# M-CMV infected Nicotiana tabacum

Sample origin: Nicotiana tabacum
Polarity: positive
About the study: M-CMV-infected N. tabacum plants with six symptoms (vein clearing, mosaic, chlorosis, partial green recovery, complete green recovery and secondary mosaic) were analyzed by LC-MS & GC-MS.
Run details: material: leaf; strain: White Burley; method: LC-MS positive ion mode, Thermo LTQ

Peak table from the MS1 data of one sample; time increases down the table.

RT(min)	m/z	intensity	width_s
0.02	154.8	6.4e5	2
0.02	136.9	3.4e5	2
0.02	150.9	2.0e5	2
0.02	182.8	1.6e5	2
0.02	165.0	1.2e5	2
0.54	221.9	8.7e4	5
0.54	166.7	4.7e6	5
0.54	146.1	1.1e6	5
0.54	180.2	3.3e5	5
0.54	262.8	1.9e5	5
0.54	235.8	1.6e5	5
0.54	348.6	9.3e4	6
0.54	140.9	7.8e4	5
0.55	218.8	9.9e5	5
0.55	184.6	5.9e5	5
0.55	148.9	5.0e5	5
0.55	220.9	3.2e5	5
0.55	194.2	2.3e5	2
0.55	572.8	8.3e4	4
0.55	142.9	8.0e4	5
0.55	192.9	7.9e4	6
0.56	152.9	1.0e6	5
0.56	232.8	3.1e5	5
0.56	234.1	3.0e5	4
0.56	219.9	2.9e5	5
0.56	132.9	2.7e5	5
0.56	250.8	2.3e5	5
0.56	183.0	8.0e4	5
0.56	122.9	7.0e6	5
0.56	138.8	4.1e6	5
0.56	194.7	6.4e5	5
0.56	119.0	3.5e5	5
0.56	178.9	3.2e5	5
0.56	156.1	1.5e5	3
0.56	246.9	1.2e5	5
0.56	120.2	8.6e4	6
0.57	150.9	3.6e6	5
0.57	136.8	1.7e6	5
0.57	164.8	9.7e5	5
0.57	234.7	8.0e5	5
0.57	104.9	7.7e5	5
0.57	120.9	6.4e5	5
0.57	134.9	1.8e5	5
0.57	278.4	8.8e4	6
0.58	152.0	7.6e5	5
0.58	180.8	7.1e5	5
0.58	89.0	3.2e5	5
0.58	156.7	2.8e5	4
0.58	184.0	2.4e5	2
0.58	248.8	2.1e5	5
0.58	236.8	1.4e5	7
0.58	178.0	8.7e4	5
0.58	264.8	7.7e4	5
0.59	138.2	8.5e5	4
0.59	250.0	1.4e5	5
0.59	212.7	1.0e5	5
0.59	248.1	9.6e4	5
0.61	186.9	8.8e4	3
0.62	321.0	1.2e5	1
0.62	404.8	1.1e5	1
0.62	488.8	9.2e4	4
0.62	336.9	8.6e4	2
0.63	542.8	4.6e5	2
0.63	84.9	1.5e5	4
0.63	710.4	1.0e5	3
0.63	168.9	1.4e6	2
0.63	206.9	1.1e6	2
0.63	290.9	9.5e5	2
0.63	374.8	5.1e5	2
0.63	209.0	2.4e5	2
0.63	544.9	2.3e5	1
0.63	626.6	2.2e5	2
0.63	376.8	1.9e5	3
0.63	460.7	1.8e5	3
0.63	170.2	1.3e5	3
0.63	112.0	1.1e5	4
0.63	628.6	1.1e5	1
0.63	526.8	8.4e4	3
0.63	794.5	8.1e4	1
0.63	712.6	7.2e4	2
0.64	112.8	2.9e5	1
0.64	280.9	2.3e5	1
0.64	196.9	2.1e5	1
0.64	366.8	1.5e5	2
0.64	198.9	1.0e5	2
0.64	450.8	1.0e5	1
0.64	534.8	9.7e4	2
0.64	618.6	9.3e4	1
0.64	522.8	8.4e4	2
0.64	616.6	8.3e4	2
0.65	219.1	3.0e5	1
0.65	170.9	2.7e5	5
0.65	175.1	2.1e5	1
0.65	172.1	8.3e4	1
0.65	104.0	4.9e6	2
0.65	133.1	4.2e5	1
0.65	185.1	3.9e5	2
0.65	225.1	3.4e5	1
0.66	147.0	4.0e6	2
0.66	292.9	6.0e5	2
0.66	134.0	6.0e5	2
0.66	90.0	1.4e5	2
0.67	320.9	1.3e5	2
0.67	120.0	8.2e5	2
0.67	307.0	1.8e5	2
0.67	335.0	9.2e4	2
0.68	148.0	1.9e6	2
0.68	357.1	3.0e5	3
0.68	84.0	2.3e5	2
0.68	291.0	1.6e5	2
0.68	334.8	1.4e5	4
0.69	205.1	9.8e5	4
0.69	170.0	6.6e5	3
0.69	201.9	2.6e5	3
0.69	375.0	1.7e5	2
0.69	356.2	1.7e5	2
0.69	204.2	1.7e5	4
0.69	339.2	1.7e5	2
0.69	188.0	1.6e5	3
0.69	368.0	8.3e4	2
0.69	283.8	8.0e4	2
0.69	350.1	2.0e5	2
0.69	332.1	1.3e5	2
0.69	181.1	1.2e5	6
0.69	176.1	1.2e5	2
0.69	187.2	1.1e5	3
0.70	163.0	8.2e5	3
0.70	169.1	5.2e5	2
0.70	325.0	4.3e5	2
0.70	145.0	2.8e5	3
0.70	194.9	1.6e5	3
0.70	177.1	8.1e4	3
0.71	198.0	1.7e6	3
0.71	180.2	1.3e5	3
0.71	309.2	8.2e4	2
0.72	118.1	5.4e5	2
0.72	137.0	3.5e5	3
0.72	242.2	2.0e5	2
0.72	146.1	8.4e4	2
0.72	179.2	7.7e4	2
0.73	138.1	2.4e5	2
0.73	191.1	2.4e5	2
0.73	374.3	1.8e5	2
0.73	93.0	1.7e5	4
0.73	160.1	1.5e5	2
0.73	154.0	1.5e5	2
0.73	360.1	7.3e4	4
0.75	231.0	1.1e5	2
0.75	116.0	1.3e6	2
0.75	86.0	4.9e5	2
0.75	417.0	2.3e5	2
0.75	307.9	8.6e4	2
0.76	434.1	6.5e5	2
0.76	255.1	8.5e4	3
0.77	193.1	6.4e5	3
0.77	272.1	5.8e5	2
0.77	98.0	3.9e5	2
0.77	226.2	3.9e5	3
0.78	286.1	7.0e5	3
0.78	118.1	1.9e5	2
0.80	131.0	4.6e5	2
0.80	225.0	1.3e5	2
0.80	274.2	9.1e4	3
0.80	210.1	2.6e6	2
0.80	242.1	2.0e5	8
0.80	184.2	7.8e4	2
0.82	175.2	2.3e5	2
0.82	360.1	1.9e6	2
0.82	701.9	4.6e5	2
0.82	174.2	1.9e5	2
0.83	335.2	1.6e5	2
0.83	277.3	1.4e5	3
0.83	676.9	7.3e4	2
0.84	255.1	7.3e5	2
0.84	144.1	2.2e5	2
0.84	168.0	9.1e4	4
0.84	179.2	8.9e4	2
0.85	150.1	2.3e5	2
0.86	172.1	9.5e4	2
0.86	84.0	8.9e5	2
0.86	272.2	1.4e5	2
0.87	102.0	9.6e5	2
0.87	330.2	2.4e5	2
0.87	322.0	2.0e5	4
0.88	152.0	2.5e6	3
0.88	135.0	5.2e5	4
0.89	161.1	1.0e5	2
0.91	136.0	6.0e6	2
0.92	330.1	1.5e5	2
0.95	146.1	6.9e5	2
0.96	244.1	2.3e5	2
0.96	118.0	2.1e6	2
0.98	515.4	9.4e4	2
0.98	130.1	2.6e5	2
1.00	256.1	4.2e5	2
1.00	242.1	1.6e5	2
1.02	279.1	1.7e5	23
1.05	132.1	4.3e5	2
1.06	168.1	3.1e5	2
1.08	170.0	5.2e6	2
1.08	149.1	2.5e6	2
1.08	338.9	2.4e5	2
1.11	240.2	3.9e5	2
1.12	153.0	2.8e7	2
1.13	304.9	5.6e5	3
1.13	304.1	2.4e5	2
1.13	150.1	4.4e5	2
1.13	124.0	8.2e4	2
1.15	179.1	4.9e5	2
1.15	240.2	2.5e5	2
1.15	356.0	1.1e5	1
1.15	114.1	8.9e4	2
1.16	361.1	1.8e5	3
1.16	360.3	8.6e4	3
1.17	163.1	8.3e7	2
1.17	324.7	5.7e6	2
1.17	360.7	3.9e5	2
1.17	323.2	2.4e5	2
1.17	235.8	1.5e5	6
1.17	195.2	1.2e5	2
1.17	362.1	1.1e5	2
1.20	93.0	6.4e5	4
1.20	222.1	3.0e5	3
1.21	110.8	7.3e4	7
1.23	323.7	2.5e5	2
1.27	515.4	6.9e5	2
1.27	210.0	3.6e5	5
1.28	316.1	1.1e5	2
1.28	202.2	3.5e5	2
1.30	159.1	7.4e4	28
1.31	179.1	7.2e5	2
1.31	124.1	3.3e5	2
1.31	357.3	1.7e5	2
1.32	161.1	6.0e6	2
1.32	332.2	3.9e5	2
1.32	256.2	8.8e4	2
1.32	322.0	8.1e4	2
1.33	147.0	2.0e5	3
1.33	130.1	1.8e5	2
1.33	515.4	1.2e5	2
1.34	341.0	1.2e5	2
1.36	186.0	6.3e6	2
1.36	138.0	2.6e6	2
1.36	371.1	5.6e5	2
1.36	370.5	1.7e5	2
1.36	323.1	8.6e4	2
1.37	182.1	6.2e5	2
1.37	367.0	1.2e5	2
1.38	430.0	1.2e5	1
1.38	245.1	7.8e5	2
1.38	488.8	4.5e5	2
1.39	261.9	1.1e5	2
1.40	599.5	1.8e5	2
1.40	193.0	1.1e5	2
1.41	324.7	7.9e4	3
1.42	256.0	3.2e5	2
1.42	136.0	1.1e5	2
1.45	168.1	2.2e5	2
1.45	205.0	5.0e5	2
1.45	188.1	9.7e4	2
1.47	176.1	1.7e5	2
1.47	166.0	1.1e5	3
1.47	307.0	1.1e5	2
1.48	132.0	2.9e6	2
1.52	269.0	2.0e6	2
1.52	413.1	1.3e5	2
1.53	135.0	3.8e7	2
1.53	268.3	6.3e5	2
1.53	348.2	1.9e5	2
1.53	157.1	7.7e4	2
1.53	589.9	7.5e4	2
1.54	265.9	2.2e5	2
1.54	412.9	9.6e4	2
1.54	208.0	7.9e4	2
1.54	132.1	2.5e6	2
1.56	284.1	2.6e5	2
1.56	180.1	1.1e5	3
1.57	168.1	1.9e5	2
1.58	126.0	1.4e5	2
1.64	237.7	6.1e5	2
1.64	169.1	3.7e5	2
1.64	474.4	3.4e5	2
1.65	95.6	2.3e5	13
1.65	238.3	1.4e5	2
1.65	88.1	1.3e5	2
1.68	270.1	2.1e5	2
1.68	320.1	8.7e4	2
1.71	88.0	1.2e7	2
1.71	210.9	8.0e4	2
1.72	161.0	1.4e5	3
1.74	282.1	1.8e5	3
1.75	96.1	5.5e5	14
1.76	789.5	3.0e5	2
1.77	270.0	3.4e5	2
1.80	789.6	2.5e5	2
1.80	403.6	9.6e4	2
1.81	220.1	1.2e6	2
1.81	439.1	2.1e5	2
1.81	237.0	1.5e5	3
1.85	627.6	3.2e5	2
1.86	185.0	7.4e4	3
1.87	95.6	3.3e5	6
1.89	302.3	8.2e4	2
1.90	174.1	9.0e6	2
1.90	173.1	4.1e6	2
1.90	347.1	3.9e5	2
1.90	346.1	3.7e5	2
1.90	345.0	3.3e5	2
1.90	172.2	2.6e6	2
1.90	171.2	9.2e5	2
1.90	243.3	1.5e5	2
1.90	344.2	1.4e5	3
1.90	343.2	8.2e4	2
1.92	627.6	3.4e5	2
1.92	166.1	7.7e6	2
1.92	330.9	3.4e5	2
1.92	188.1	9.0e4	2
1.92	330.3	7.9e4	2
1.93	225.2	9.1e4	3
1.96	84.0	1.5e5	13
1.96	102.0	1.4e5	16
1.96	116.0	7.6e4	14
1.98	194.9	9.2e4	4
1.99	122.0	1.8e7	2
1.99	243.0	3.3e5	2
1.99	400.0	1.1e5	3
1.99	242.4	8.2e4	2
1.99	205.1	1.0e5	5
2.02	348.1	2.2e5	2
2.02	178.1	8.3e4	6
2.04	212.0	9.0e4	2
2.04	96.1	9.3e5	7
2.04	184.1	1.2e5	2
2.07	95.4	1.6e5	4
2.07	316.3	1.5e5	2
2.09	391.3	1.2e5	3
2.09	220.1	8.6e5	2
2.09	242.2	1.1e5	2
2.11	265.2	1.7e5	2
2.13	250.2	3.8e5	2
2.15	448.3	3.1e5	1
2.15	229.0	9.5e4	2
2.18	95.7	4.4e5	9
2.20	319.2	4.7e5	2
2.23	300.4	9.4e4	2
2.23	298.2	1.5e5	2
2.24	161.0	3.8e5	2
2.24	306.1	9.4e4	2
2.24	387.1	1.3e5	2
2.24	515.1	9.9e4	1
2.25	418.4	4.3e5	2
2.25	579.1	1.6e5	2
2.25	232.1	1.0e5	3
2.26	210.1	1.3e7	2
2.26	419.0	2.2e6	2
2.26	837.4	1.3e5	1
2.26	417.5	1.0e5	2
2.26	209.2	1.4e6	2
2.28	205.1	1.0e6	2
2.30	96.0	7.5e5	8
2.30	316.3	4.5e5	2
2.31	256.1	8.2e4	2
2.33	115.9	9.3e4	22
2.33	295.1	8.7e4	3
2.34	545.1	1.5e5	2
2.34	194.0	1.4e5	2
2.34	312.1	7.9e4	2
2.36	130.1	8.4e5	2
2.36	387.1	2.6e5	2
2.36	300.3	1.1e5	2
2.36	342.2	9.2e4	2
2.37	318.2	2.1e5	2
2.37	176.1	1.1e5	2
2.38	231.2	1.1e5	2
2.41	190.0	1.7e5	2
2.41	152.1	8.8e4	3
2.41	174.1	1.0e5	2
2.42	95.6	3.2e5	4
2.48	295.0	1.0e5	3
2.52	114.0	6.6e5	2
2.52	227.1	7.3e4	2
2.53	300.2	1.4e5	2
2.56	181.0	8.2e4	22
2.58	95.5	2.4e5	8
2.61	198.1	3.8e5	2
2.61	213.9	1.0e5	2
2.62	197.1	1.1e6	2
2.62	195.9	1.8e5	21
2.62	404.0	4.8e5	2
2.62	409.3	9.1e4	2
2.63	284.1	1.3e5	2
2.64	186.0	3.1e6	2
2.64	170.1	8.8e5	2
2.64	186.9	8.6e5	2
2.64	191.1	4.0e5	2
2.64	359.0	3.8e5	2
2.64	360.1	2.1e5	2
2.64	192.1	1.1e5	2
2.64	169.1	3.7e6	2
2.64	168.2	4.2e5	2
